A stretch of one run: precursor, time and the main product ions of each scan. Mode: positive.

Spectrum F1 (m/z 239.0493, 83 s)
|| m/z (Th) || intensity ||
|| 216.031 || 1.00 ||
|| 89.061 || 0.24 ||
|| 193.012 || 0.19 ||
|| 211.025 || 0.17 ||
|| 148.991 || 0.14 ||
|| 133.086 || 0.13 ||
|| 198.013 || 0.10 ||
|| 217.030 || 0.09 ||
|| 133.986 || 0.09 ||
|| 203.945 || 0.09 ||

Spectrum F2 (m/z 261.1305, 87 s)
|| m/z (Th) || intensity ||
|| 261.129 || 1.00 ||
|| 182.096 || 0.19 ||
|| 129.058 || 0.15 ||
|| 129.101 || 0.15 ||
|| 122.957 || 0.11 ||
|| 194.012 || 0.10 ||
|| 161.135 || 0.08 ||
|| 237.954 || 0.08 ||
|| 219.080 || 0.06 ||
|| 191.022 || 0.05 ||

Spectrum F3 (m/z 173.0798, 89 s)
|| m/z (Th) || intensity ||
|| 173.077 || 1.00 ||
|| 84.960 || 0.89 ||
|| 150.012 || 0.37 ||
|| 149.939 || 0.24 ||
|| 130.968 || 0.17 ||
|| 150.977 || 0.15 ||
|| 150.050 || 0.14 ||
|| 168.983 || 0.14 ||
|| 109.100 || 0.13 ||
|| 144.988 || 0.13 ||

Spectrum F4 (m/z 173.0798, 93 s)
|| m/z (Th) || intensity ||
|| 173.080 || 1.00 ||
|| 130.968 || 0.13 ||
|| 125.988 || 0.13 ||
|| 154.123 || 0.12 ||
|| 84.961 || 0.12 ||
|| 150.014 || 0.11 ||
|| 107.948 || 0.10 ||
|| 129.053 || 0.10 ||
|| 143.981 || 0.09 ||
|| 149.925 || 0.09 ||

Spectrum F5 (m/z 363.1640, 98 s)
|| m/z (Th) || intensity ||
|| 363.164 || 1.00 ||
|| 305.161 || 0.11 ||
|| 361.132 || 0.07 ||
|| 256.242 || 0.07 ||
|| 198.894 || 0.06 ||
|| 225.839 || 0.06 ||
|| 303.141 || 0.06 ||
|| 121.100 || 0.06 ||
|| 229.078 || 0.06 ||
|| 319.091 || 0.06 ||

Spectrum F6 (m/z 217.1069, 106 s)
|| m/z (Th) || intensity ||
|| 217.106 || 1.00 ||
|| 173.081 || 0.49 ||
|| 111.038 || 0.10 ||
|| 84.961 || 0.09 ||
|| 206.994 || 0.08 ||
|| 106.085 || 0.07 ||
|| 155.068 || 0.06 ||
|| 193.012 || 0.03 ||

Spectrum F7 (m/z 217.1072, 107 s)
|| m/z (Th) || intensity ||
|| 217.105 || 1.00 ||
|| 173.081 || 0.20 ||
|| 111.044 || 0.12 ||
|| 129.064 || 0.07 ||
|| 164.058 || 0.06 ||
|| 176.987 || 0.06 ||
|| 105.070 || 0.06 ||
|| 155.069 || 0.06 ||
|| 181.098 || 0.05 ||
|| 74.953 || 0.05 ||

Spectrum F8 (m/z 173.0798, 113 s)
|| m/z (Th) || intensity ||
|| 173.082 || 1.00 ||
|| 131.930 || 0.21 ||
|| 136.932 || 0.12 ||
|| 148.977 || 0.11 ||
|| 149.944 || 0.11 ||
|| 155.107 || 0.10 ||
|| 148.019 || 0.10 ||
|| 167.951 || 0.10 ||
|| 130.965 || 0.09 ||
|| 126.103 || 0.08 ||

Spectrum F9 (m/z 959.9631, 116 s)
|| m/z (Th) || intensity ||
|| 957.988 || 1.00 ||
|| 606.583 || 0.27 ||
|| 442.913 || 0.21 ||
|| 824.768 || 0.21 ||
|| 567.791 || 0.20 ||
|| 315.094 || 0.18 ||
|| 465.709 || 0.18 ||
|| 684.132 || 0.18 ||
|| 637.485 || 0.17 ||
|| 167.939 || 0.15 ||

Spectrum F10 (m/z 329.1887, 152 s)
|| m/z (Th) || intensity ||
|| 89.060 || 1.00 ||
|| 133.086 || 0.61 ||
|| 144.078 || 0.21 ||
|| 177.112 || 0.21 ||
|| 166.092 || 0.20 ||
|| 221.138 || 0.17 ||
|| 283.177 || 0.09 ||
|| 90.063 || 0.09 ||
|| 284.181 || 0.06 ||
|| 134.089 || 0.05 ||

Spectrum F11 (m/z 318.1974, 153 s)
|| m/z (Th) || intensity ||
|| 89.060 || 1.00 ||
|| 133.087 || 0.74 ||
|| 80.055 || 0.15 ||
|| 124.081 || 0.15 ||
|| 177.112 || 0.14 ||
|| 102.068 || 0.12 ||
|| 111.078 || 0.08 ||
|| 90.064 || 0.07 ||
|| 221.139 || 0.07 ||
|| 120.079 || 0.05 ||

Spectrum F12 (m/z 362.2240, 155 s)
|| m/z (Th) || intensity ||
|| 89.060 || 1.00 ||
|| 133.087 || 0.63 ||
|| 102.068 || 0.19 ||
|| 80.055 || 0.18 ||
|| 177.112 || 0.18 ||
|| 124.081 || 0.16 ||
|| 87.046 || 0.12 ||
|| 155.098 || 0.07 ||
|| 134.088 || 0.06 ||
|| 146.096 || 0.06 ||

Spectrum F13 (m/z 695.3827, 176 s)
|| m/z (Th) || intensity ||
|| 695.383 || 1.00 ||
|| 89.062 || 0.12 ||
|| 177.112 || 0.07 ||
|| 613.282 || 0.04 ||
|| 133.087 || 0.04 ||
|| 87.046 || 0.04 ||
|| 693.406 || 0.04 ||
|| 166.091 || 0.04 ||
|| 693.367 || 0.04 ||
|| 263.150 || 0.03 ||

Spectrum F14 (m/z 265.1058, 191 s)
|| m/z (Th) || intensity ||
|| 265.103 || 1.00 ||
|| 120.084 || 0.20 ||
|| 223.822 || 0.17 ||
|| 202.107 || 0.17 ||
|| 121.103 || 0.10 ||
|| 133.065 || 0.10 ||
|| 209.088 || 0.10 ||
|| 226.033 || 0.09 ||
|| 204.137 || 0.09 ||
|| 248.129 || 0.09 ||

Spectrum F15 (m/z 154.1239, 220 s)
|| m/z (Th) || intensity ||
|| 154.124 || 1.00 ||
|| 95.086 || 0.18 ||

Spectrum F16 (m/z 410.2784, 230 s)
|| m/z (Th) || intensity ||
|| 171.139 || 1.00 ||
|| 172.142 || 0.11 ||
|| 349.195 || 0.06 ||
|| 231.174 || 0.06 ||
|| 355.138 || 0.05 ||

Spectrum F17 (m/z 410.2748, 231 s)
|| m/z (Th) || intensity ||
|| 171.139 || 1.00 ||
|| 349.198 || 0.17 ||
|| 107.088 || 0.08 ||
|| 145.101 || 0.06 ||
|| 215.182 || 0.06 ||
|| 172.142 || 0.06 ||
|| 267.194 || 0.05 ||
|| 351.174 || 0.05 ||
|| 232.175 || 0.05 ||
|| 89.059 || 0.05 ||

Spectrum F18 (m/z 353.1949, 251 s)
|| m/z (Th) || intensity ||
|| 353.193 || 1.00 ||
|| 293.173 || 0.22 ||
|| 351.214 || 0.18 ||
|| 95.084 || 0.12 ||
|| 151.148 || 0.10 ||
|| 271.194 || 0.07 ||
|| 291.196 || 0.06 ||
|| 81.071 || 0.05 ||
|| 195.122 || 0.04 ||
|| 83.010 || 0.03 ||

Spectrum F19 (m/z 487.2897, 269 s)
|| m/z (Th) || intensity ||
|| 227.201 || 1.00 ||
|| 487.288 || 0.96 ||
|| 89.060 || 0.21 ||
|| 228.206 || 0.18 ||
|| 121.066 || 0.09 ||
|| 133.086 || 0.09 ||
|| 177.112 || 0.07 ||
|| 144.078 || 0.06 ||
|| 124.082 || 0.04 ||

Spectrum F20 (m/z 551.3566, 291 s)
|| m/z (Th) || intensity ||
|| 551.356 || 1.00 ||
|| 227.201 || 0.23 ||
|| 133.086 || 0.04 ||
|| 89.060 || 0.04 ||
|| 228.204 || 0.03 ||
|| 425.218 || 0.02 ||
|| 549.303 || 0.01 ||
|| 199.094 || 0.01 ||
|| 303.141 || 0.01 ||
|| 155.069 || 0.01 ||

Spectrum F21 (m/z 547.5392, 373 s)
|| m/z (Th) || intensity ||
|| 309.346 || 1.00 ||
|| 310.350 || 0.20 ||
|| 311.361 || 0.15 ||
|| 89.079 || 0.08 ||
|| 133.115 || 0.07 ||
|| 544.508 || 0.06 ||

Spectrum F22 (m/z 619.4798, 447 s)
|| m/z (Th) || intensity ||
|| 171.138 || 1.00 ||
|| 255.233 || 0.88 ||
|| 227.201 || 0.29 ||
|| 199.170 || 0.23 ||
|| 256.238 || 0.14 ||
|| 172.141 || 0.10 ||

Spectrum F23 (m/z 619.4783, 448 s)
|| m/z (Th) || intensity ||
|| 255.234 || 1.00 ||
|| 171.139 || 0.83 ||
|| 227.200 || 0.46 ||
|| 199.170 || 0.29 ||
|| 256.236 || 0.15 ||
|| 616.453 || 0.08 ||
|| 283.264 || 0.07 ||
|| 143.107 || 0.07 ||
|| 339.330 || 0.06 ||
|| 311.289 || 0.06 ||

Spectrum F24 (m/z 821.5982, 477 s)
|| m/z (Th) || intensity ||
|| 227.202 || 1.00 ||
|| 255.233 || 0.79 ||
|| 228.205 || 0.14 ||
|| 256.235 || 0.13 ||
|| 199.172 || 0.04 ||

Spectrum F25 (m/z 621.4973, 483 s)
|| m/z (Th) || intensity ||
|| 227.201 || 1.00 ||
|| 228.207 || 0.18 ||
|| 199.170 || 0.08 ||
|| 255.231 || 0.06 ||
|| 425.286 || 0.05 ||

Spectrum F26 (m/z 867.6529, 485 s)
|| m/z (Th) || intensity ||
|| 255.233 || 1.00 ||
|| 227.202 || 1.00 ||
|| 283.264 || 0.23 ||
|| 199.170 || 0.19 ||
|| 256.236 || 0.18 ||
|| 98.985 || 0.16 ||
|| 228.205 || 0.15 ||
|| 311.296 || 0.10 ||
|| 171.139 || 0.09 ||
|| 284.266 || 0.06 ||

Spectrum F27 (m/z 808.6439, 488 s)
|| m/z (Th) || intensity ||
|| 227.201 || 1.00 ||
|| 255.233 || 0.87 ||
|| 808.651 || 0.71 ||
|| 311.296 || 0.62 ||
|| 171.139 || 0.60 ||
|| 199.171 || 0.13 ||
|| 256.235 || 0.13 ||
|| 312.299 || 0.13 ||
|| 228.205 || 0.13 ||
|| 283.264 || 0.09 ||

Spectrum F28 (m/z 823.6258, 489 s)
|| m/z (Th) || intensity ||
|| 255.233 || 1.00 ||
|| 227.202 || 1.00 ||
|| 256.237 || 0.17 ||
|| 228.206 || 0.14 ||
|| 283.264 || 0.10 ||
|| 199.170 || 0.07 ||
|| 311.296 || 0.04 ||

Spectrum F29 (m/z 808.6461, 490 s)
|| m/z (Th) || intensity ||
|| 255.233 || 1.00 ||
|| 227.202 || 0.97 ||
|| 808.650 || 0.69 ||
|| 311.296 || 0.27 ||
|| 171.139 || 0.25 ||
|| 256.236 || 0.15 ||
|| 228.204 || 0.15 ||
|| 199.170 || 0.13 ||
|| 283.264 || 0.11 ||
|| 312.297 || 0.06 ||

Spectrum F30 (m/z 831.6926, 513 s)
|| m/z (Th) || intensity ||
|| 283.264 || 1.00 ||
|| 227.201 || 0.57 ||
|| 311.295 || 0.53 ||
|| 255.233 || 0.26 ||
|| 284.268 || 0.15 ||
|| 312.299 || 0.11 ||
|| 199.170 || 0.09 ||
|| 228.205 || 0.05 ||

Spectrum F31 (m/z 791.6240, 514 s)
|| m/z (Th) || intensity ||
|| 255.233 || 1.00 ||
|| 227.202 || 0.65 ||
|| 283.264 || 0.62 ||
|| 256.236 || 0.17 ||
|| 284.268 || 0.12 ||
|| 228.205 || 0.10 ||

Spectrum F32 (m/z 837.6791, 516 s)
|| m/z (Th) || intensity ||
|| 227.201 || 1.00 ||
|| 283.264 || 0.94 ||
|| 837.683 || 0.72 ||
|| 255.233 || 0.61 ||
|| 311.296 || 0.25 ||
|| 284.268 || 0.25 ||
|| 228.205 || 0.14 ||
|| 312.299 || 0.13 ||
|| 199.170 || 0.11 ||
|| 256.236 || 0.09 ||

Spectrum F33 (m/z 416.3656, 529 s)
|| m/z (Th) || intensity ||
|| 416.366 || 1.00 ||
|| 151.076 || 0.65 ||
|| 150.069 || 0.13 ||
|| 191.109 || 0.13 ||
|| 152.080 || 0.07 ||
|| 123.081 || 0.07 ||
|| 177.092 || 0.04 ||
|| 205.124 || 0.04 ||
|| 135.081 || 0.03 ||

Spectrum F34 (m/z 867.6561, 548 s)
|| m/z (Th) || intensity ||
|| 867.654 || 1.00 ||
|| 593.276 || 0.25 ||
|| 533.255 || 0.17 ||
|| 255.233 || 0.13 ||
|| 864.716 || 0.12 ||
|| 227.204 || 0.09 ||
|| 865.713 || 0.08 ||
|| 311.298 || 0.08 ||
|| 594.278 || 0.07 ||
|| 283.265 || 0.06 ||

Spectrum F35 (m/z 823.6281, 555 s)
|| m/z (Th) || intensity ||
|| 823.628 || 1.00 ||
|| 820.683 || 0.13 ||
|| 283.262 || 0.11 ||
|| 255.235 || 0.11 ||
|| 311.295 || 0.10 ||
|| 227.203 || 0.09 ||
|| 821.687 || 0.08 ||
|| 256.239 || 0.04 ||
|| 281.248 || 0.03 ||
|| 228.208 || 0.02 ||

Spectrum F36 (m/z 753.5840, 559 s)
|| m/z (Th) || intensity ||
|| 753.586 || 1.00 ||
|| 309.280 || 0.01 ||
|| 283.270 || 0.01 ||
|| 312.295 || 0.01 ||
|| 256.234 || 0.01 ||
|| 525.378 || 0.01 ||
|| 311.294 || 0.01 ||
|| 343.295 || 0.01 ||

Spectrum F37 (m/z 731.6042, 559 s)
|| m/z (Th) || intensity ||
|| 283.264 || 1.00 ||
|| 255.233 || 0.70 ||
|| 227.203 || 0.62 ||
|| 311.294 || 0.55 ||
|| 256.238 || 0.20 ||
|| 312.301 || 0.13 ||
|| 284.267 || 0.11 ||
|| 228.208 || 0.09 ||

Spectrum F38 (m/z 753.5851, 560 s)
|| m/z (Th) || intensity ||
|| 753.586 || 1.00 ||
|| 255.232 || 0.02 ||
|| 309.284 || 0.02 ||
|| 751.501 || 0.01 ||
|| 749.619 || 0.01 ||
|| 283.270 || 0.01 ||
|| 553.406 || 0.01 ||
|| 570.579 || 0.01 ||
|| 256.245 || 0.01 ||
|| 749.297 || 0.01 ||

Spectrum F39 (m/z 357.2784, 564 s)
|| m/z (Th) || intensity ||
|| 165.135 || 1.00 ||
|| 218.195 || 0.98 ||
|| 201.160 || 0.90 ||
|| 117.080 || 0.81 ||
|| 175.152 || 0.77 ||
|| 208.145 || 0.75 ||
|| 247.162 || 0.71 ||
|| 167.911 || 0.67 ||
|| 105.071 || 0.65 ||
|| 195.139 || 0.65 ||

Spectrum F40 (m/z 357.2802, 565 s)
|| m/z (Th) || intensity ||
|| 357.277 || 1.00 ||
|| 91.058 || 0.15 ||
|| 340.283 || 0.12 ||
|| 295.239 || 0.11 ||
|| 175.148 || 0.10 ||
|| 149.133 || 0.09 ||
|| 147.120 || 0.09 ||
|| 172.115 || 0.09 ||
|| 261.184 || 0.08 ||
|| 211.144 || 0.08 ||

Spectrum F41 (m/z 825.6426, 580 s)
|| m/z (Th) || intensity ||
|| 825.643 || 1.00 ||
|| 569.418 || 0.01 ||
|| 309.274 || 0.01 ||
|| 823.652 || 0.01 ||
|| 810.313 || 0.01 ||
|| 181.098 || 0.01 ||
|| 315.357 || 0.01 ||
|| 822.705 || 0.01 ||
|| 712.126 || 0.01 ||
|| 283.263 || 0.01 ||

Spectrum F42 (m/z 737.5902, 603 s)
|| m/z (Th) || intensity ||
|| 737.591 || 1.00 ||
|| 283.264 || 0.09 ||
|| 309.279 || 0.04 ||
|| 117.090 || 0.02 ||
|| 310.284 || 0.02 ||
|| 735.482 || 0.01 ||
|| 87.046 || 0.01 ||
|| 227.203 || 0.01 ||
|| 284.264 || 0.01 ||
|| 156.104 || 0.01 ||

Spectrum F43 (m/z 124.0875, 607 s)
|| m/z (Th) || intensity ||
|| 124.088 || 1.00 ||
|| 123.095 || 0.19 ||

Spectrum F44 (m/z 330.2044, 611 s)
|| m/z (Th) || intensity ||
|| 207.123 || 1.00 ||
|| 124.087 || 0.48 ||
|| 165.112 || 0.34 ||
|| 208.128 || 0.18 ||
|| 83.061 || 0.15 ||
|| 148.090 || 0.12 ||
|| 172.177 || 0.09 ||
|| 298.921 || 0.09 ||
|| 229.142 || 0.07 ||
|| 254.106 || 0.07 ||

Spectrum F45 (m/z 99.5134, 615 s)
|| m/z (Th) || intensity ||
|| 97.011 || 1.00 ||
|| 88.006 || 0.18 ||
|| 98.007 || 0.15 ||
|| 78.998 || 0.10 ||
|| 93.003 || 0.08 ||
|| 97.065 || 0.07 ||
|| 78.000 || 0.05 ||

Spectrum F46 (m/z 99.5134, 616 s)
|| m/z (Th) || intensity ||
|| 97.011 || 1.00 ||
|| 96.011 || 0.36 ||
|| 87.005 || 0.34 ||
|| 98.009 || 0.14 ||
|| 88.005 || 0.09 ||

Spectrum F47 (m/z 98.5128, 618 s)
|| m/z (Th) || intensity ||
|| 96.010 || 1.00 ||
|| 87.006 || 0.62 ||
|| 97.011 || 0.35 ||
|| 86.009 || 0.22 ||
|| 95.012 || 0.15 ||
|| 88.005 || 0.14 ||
|| 77.999 || 0.12 ||
|| 89.953 || 0.05 ||

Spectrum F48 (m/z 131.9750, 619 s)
|| m/z (Th) || intensity ||
|| 131.972 || 1.00 ||
|| 113.962 || 0.91 ||
|| 121.973 || 0.62 ||
|| 97.013 || 0.61 ||
|| 111.024 || 0.46 ||
|| 122.019 || 0.41 ||
|| 110.020 || 0.27 ||
|| 106.015 || 0.25 ||
|| 109.014 || 0.24 ||
|| 117.938 || 0.22 ||

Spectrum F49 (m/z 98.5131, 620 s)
|| m/z (Th) || intensity ||
|| 96.010 || 1.00 ||
|| 87.005 || 0.51 ||
|| 97.010 || 0.40 ||
|| 77.999 || 0.07 ||

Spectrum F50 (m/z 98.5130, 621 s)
|| m/z (Th) || intensity ||
|| 87.006 || 1.00 ||
|| 96.010 || 0.92 ||
|| 97.011 || 0.36 ||
|| 95.012 || 0.18 ||
|| 90.948 || 0.15 ||
|| 86.009 || 0.13 ||
|| 87.942 || 0.05 ||

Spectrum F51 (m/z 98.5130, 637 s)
|| m/z (Th) || intensity ||
|| 87.006 || 1.00 ||
|| 96.012 || 0.63 ||
|| 87.073 || 0.15 ||
|| 95.013 || 0.10 ||

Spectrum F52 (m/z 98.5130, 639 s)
|| m/z (Th) || intensity ||
|| 87.005 || 1.00 ||
|| 95.012 || 0.16 ||
|| 90.951 || 0.09 ||

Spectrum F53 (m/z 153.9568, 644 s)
|| m/z (Th) || intensity ||
|| 113.965 || 1.00 ||
|| 135.941 || 0.48 ||
|| 153.955 || 0.45 ||
|| 117.956 || 0.39 ||
|| 148.980 || 0.21 ||

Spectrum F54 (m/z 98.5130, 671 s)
|| m/z (Th) || intensity ||
|| 96.011 || 1.00 ||
|| 87.004 || 0.74 ||
|| 86.008 || 0.57 ||
|| 95.013 || 0.15 ||

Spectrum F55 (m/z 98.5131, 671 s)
|| m/z (Th) || intensity ||
|| 87.005 || 1.00 ||
|| 96.010 || 0.71 ||
|| 95.011 || 0.17 ||
|| 87.101 || 0.07 ||

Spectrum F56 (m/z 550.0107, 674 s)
|| m/z (Th) || intensity ||
|| 133.971 || 1.00 ||
|| 526.992 || 0.95 ||
|| 115.960 || 0.62 ||
|| 470.994 || 0.39 ||
|| 151.981 || 0.34 ||
|| 247.934 || 0.23 ||
|| 402.182 || 0.19 ||
|| 246.926 || 0.19 ||
|| 526.001 || 0.18 ||
|| 451.957 || 0.18 ||

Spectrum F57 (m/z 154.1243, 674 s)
|| m/z (Th) || intensity ||
|| 154.124 || 1.00 ||
|| 131.977 || 0.18 ||
|| 113.967 || 0.06 ||
|| 148.976 || 0.05 ||
|| 135.944 || 0.05 ||

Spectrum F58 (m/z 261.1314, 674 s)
|| m/z (Th) || intensity ||
|| 261.132 || 1.00 ||
|| 244.162 || 0.19 ||
|| 208.959 || 0.15 ||
|| 259.258 || 0.12 ||
|| 120.032 || 0.12 ||
|| 90.945 || 0.08 ||
|| 163.149 || 0.08 ||
|| 186.933 || 0.08 ||

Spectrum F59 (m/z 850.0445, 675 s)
|| m/z (Th) || intensity ||
|| 807.998 || 1.00 ||
|| 809.006 || 0.23 ||
|| 245.942 || 0.14 ||
|| 675.991 || 0.12 ||
|| 655.975 || 0.11 ||
|| 247.929 || 0.08 ||
|| 243.943 || 0.07 ||
|| 563.967 || 0.07 ||
|| 317.941 || 0.06 ||
|| 232.930 || 0.05 ||

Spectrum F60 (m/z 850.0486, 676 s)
|| m/z (Th) || intensity ||
|| 808.000 || 1.00 ||
|| 809.002 || 0.25 ||
|| 245.935 || 0.19 ||
|| 185.949 || 0.08 ||
|| 543.962 || 0.05 ||
|| 183.958 || 0.05 ||
|| 243.940 || 0.05 ||
|| 359.957 || 0.05 ||
|| 655.975 || 0.05 ||
|| 411.940 || 0.04 ||

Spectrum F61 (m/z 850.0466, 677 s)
|| m/z (Th) || intensity ||
|| 808.000 || 1.00 ||
|| 809.003 || 0.21 ||
|| 563.965 || 0.10 ||
|| 850.047 || 0.10 ||
|| 675.966 || 0.08 ||
|| 245.938 || 0.07 ||
|| 185.950 || 0.07 ||
|| 359.957 || 0.07 ||
|| 317.941 || 0.06 ||
|| 722.869 || 0.06 ||

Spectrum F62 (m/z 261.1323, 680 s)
|| m/z (Th) || intensity ||
|| 261.128 || 1.00 ||
|| 250.717 || 0.13 ||
|| 224.900 || 0.11 ||
|| 231.903 || 0.09 ||
|| 170.010 || 0.09 ||
|| 170.944 || 0.07 ||
|| 196.922 || 0.07 ||
|| 259.251 || 0.06 ||
|| 202.089 || 0.06 ||

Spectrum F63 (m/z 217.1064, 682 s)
|| m/z (Th) || intensity ||
|| 217.104 || 1.00 ||
|| 151.938 || 0.15 ||
|| 181.051 || 0.12 ||
|| 198.095 || 0.09 ||
|| 132.925 || 0.09 ||
|| 111.048 || 0.08 ||
|| 198.178 || 0.08 ||
|| 176.981 || 0.07 ||
|| 184.958 || 0.07 ||
|| 192.951 || 0.07 ||

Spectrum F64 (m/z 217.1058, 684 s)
|| m/z (Th) || intensity ||
|| 217.103 || 1.00 ||
|| 201.071 || 0.08 ||
|| 169.943 || 0.08 ||
|| 124.118 || 0.08 ||
|| 133.925 || 0.07 ||
|| 134.930 || 0.07 ||
|| 151.939 || 0.07 ||
|| 198.158 || 0.07 ||
|| 201.990 || 0.07 ||
|| 99.081 || 0.06 ||

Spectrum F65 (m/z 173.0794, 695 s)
|| m/z (Th) || intensity ||
|| 173.079 || 1.00 ||
|| 171.099 || 0.25 ||
|| 155.974 || 0.10 ||

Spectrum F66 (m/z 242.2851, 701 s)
|| m/z (Th) || intensity ||
|| 242.282 || 1.00 ||
|| 85.105 || 0.09 ||
|| 145.077 || 0.09 ||
|| 121.101 || 0.08 ||
|| 205.195 || 0.08 ||

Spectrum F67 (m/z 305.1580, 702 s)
|| m/z (Th) || intensity ||
|| 305.158 || 1.00 ||
|| 303.127 || 0.31 ||
|| 87.044 || 0.18 ||
|| 161.103 || 0.17 ||
|| 176.980 || 0.16 ||
|| 289.171 || 0.13 ||
|| 101.095 || 0.12 ||
|| 268.112 || 0.11 ||
|| 231.217 || 0.10 ||
|| 238.078 || 0.10 ||

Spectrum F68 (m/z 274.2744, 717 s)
|| m/z (Th) || intensity ||
|| 274.273 || 1.00 ||
|| 88.078 || 0.13 ||
|| 105.063 || 0.04 ||
|| 256.261 || 0.04 ||
|| 215.161 || 0.04 ||
|| 272.259 || 0.03 ||
|| 167.126 || 0.03 ||
|| 99.040 || 0.03 ||
|| 130.039 || 0.03 ||

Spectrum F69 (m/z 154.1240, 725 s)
|| m/z (Th) || intensity ||
|| 154.124 || 1.00 ||
|| 95.090 || 0.12 ||
|| 136.084 || 0.09 ||

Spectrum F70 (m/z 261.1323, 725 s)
|| m/z (Th) || intensity ||
|| 261.131 || 1.00 ||
|| 259.112 || 0.26 ||
|| 198.186 || 0.11 ||
|| 203.151 || 0.11 ||
|| 178.136 || 0.09 ||
|| 107.086 || 0.09 ||
|| 150.978 || 0.08 ||
|| 236.873 || 0.07 ||

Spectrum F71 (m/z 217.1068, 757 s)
|| m/z (Th) || intensity ||
|| 217.108 || 1.00 ||
|| 210.856 || 0.21 ||
|| 146.967 || 0.20 ||
|| 160.092 || 0.17 ||
|| 119.063 || 0.12 ||
|| 174.953 || 0.11 ||
|| 196.082 || 0.09 ||
|| 156.934 || 0.08 ||

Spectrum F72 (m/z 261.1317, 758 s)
|| m/z (Th) || intensity ||
|| 261.131 || 1.00 ||
|| 225.133 || 0.12 ||
|| 101.058 || 0.12 ||
|| 228.154 || 0.10 ||
|| 259.097 || 0.09 ||
|| 177.116 || 0.07 ||
|| 208.868 || 0.05 ||

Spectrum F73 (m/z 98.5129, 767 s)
|| m/z (Th) || intensity ||
|| 96.011 || 1.00 ||
|| 87.005 || 0.50 ||
|| 97.012 || 0.29 ||
|| 88.956 || 0.08 ||
|| 95.012 || 0.06 ||
|| 88.005 || 0.05 ||

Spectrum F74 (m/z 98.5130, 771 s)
|| m/z (Th) || intensity ||
|| 96.011 || 1.00 ||
|| 97.011 || 0.91 ||
|| 87.005 || 0.80 ||
|| 86.007 || 0.21 ||
|| 95.009 || 0.18 ||

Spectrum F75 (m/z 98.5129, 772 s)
|| m/z (Th) || intensity ||
|| 96.011 || 1.00 ||
|| 97.012 || 0.64 ||
|| 95.014 || 0.45 ||
|| 87.006 || 0.43 ||
|| 86.008 || 0.33 ||
|| 89.001 || 0.30 ||
|| 78.999 || 0.20 ||

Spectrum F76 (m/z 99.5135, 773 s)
|| m/z (Th) || intensity ||
|| 96.011 || 1.00 ||
|| 97.010 || 0.84 ||
|| 87.005 || 0.70 ||
|| 88.025 || 0.08 ||
|| 98.010 || 0.08 ||
|| 87.084 || 0.07 ||
|| 83.998 || 0.06 ||
|| 88.004 || 0.04 ||

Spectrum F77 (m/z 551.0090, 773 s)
|| m/z (Th) || intensity ||
|| 527.994 || 1.00 ||
|| 115.964 || 0.88 ||
|| 133.972 || 0.85 ||
|| 537.001 || 0.79 ||
|| 95.010 || 0.45 ||
|| 471.990 || 0.34 ||
|| 480.990 || 0.34 ||
|| 526.989 || 0.33 ||
|| 117.960 || 0.31 ||
|| 321.929 || 0.28 ||

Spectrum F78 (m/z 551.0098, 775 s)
|| m/z (Th) || intensity ||
|| 115.963 || 1.00 ||
|| 528.002 || 0.89 ||
|| 537.000 || 0.87 ||
|| 95.011 || 0.77 ||
|| 133.971 || 0.67 ||
|| 247.933 || 0.64 ||
|| 471.985 || 0.63 ||
|| 537.996 || 0.56 ||
|| 480.989 || 0.52 ||
|| 135.973 || 0.41 ||

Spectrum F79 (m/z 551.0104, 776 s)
|| m/z (Th) || intensity ||
|| 133.974 || 1.00 ||
|| 537.000 || 0.98 ||
|| 115.964 || 0.85 ||
|| 527.995 || 0.74 ||
|| 247.929 || 0.63 ||
|| 117.958 || 0.60 ||
|| 528.488 || 0.49 ||
|| 246.921 || 0.46 ||
|| 265.944 || 0.41 ||
|| 472.991 || 0.36 ||

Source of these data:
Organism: Homo sapiens
Mass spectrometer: maXis
Study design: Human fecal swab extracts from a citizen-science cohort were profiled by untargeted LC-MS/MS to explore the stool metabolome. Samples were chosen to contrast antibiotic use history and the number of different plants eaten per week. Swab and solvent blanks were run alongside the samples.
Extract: 90% ethanol
Material: feces (swab extract)
Data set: AMG 500 09202016
Accession: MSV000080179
